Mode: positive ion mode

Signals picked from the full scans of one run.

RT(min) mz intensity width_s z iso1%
2.38 169.045 4.8e3 129 - -
2.38 387.992 4.3e3 3 - -
2.38 658.626 4.2e3 2 3 103
2.38 493.768 3.4e3 3 - -
2.38 277.669 3.4e3 3 - -
2.38 481.244 3.4e3 3 - -
2.38 949.494 3.4e3 2 2 112
2.38 480.742 3.4e3 1 - -
2.38 263.101 3.4e3 3 - -
2.39 470.751 4.8e3 3 2 53
2.39 218.974 4.7e3 5 - -
2.39 388.193 4.0e3 2 - -
2.39 235.106 3.6e3 3 - -
2.39 532.780 1.7e4 2 - -
2.39 532.532 1.3e4 2 2 74
2.39 507.267 7.8e3 2 2 73
2.39 332.181 6.2e3 3 - -
2.39 709.704 5.9e3 3 3 113
2.39 533.281 4.2e3 2 - -
2.39 563.296 3.9e3 2 - -
2.39 542.016 3.7e3 3 2 72
2.39 422.978 3.5e3 2 - -
2.39 682.371 3.3e3 2 3 62
2.40 590.649 9.8e3 2 3 86
2.40 443.487 9.0e3 3 - -
2.40 509.612 8.5e3 2 3 91
2.40 452.728 3.9e3 3 2 43
2.40 676.022 3.3e3 2 3 124
2.40 443.236 1.0e4 3 2 51
2.40 443.493 9.7e3 3 - -
2.40 493.013 8.0e3 2 2 57
2.40 459.246 7.7e3 3 2 43
2.40 493.263 7.5e3 3 - -
2.40 507.518 7.3e3 3 2 34
2.40 565.043 5.7e3 3 - -
2.40 448.253 5.5e3 2 2 45
2.40 594.806 5.4e3 3 2 70
2.40 591.312 5.0e3 3 - -
2.40 542.265 4.9e3 3 2 34
2.40 657.009 4.2e3 3 3 122
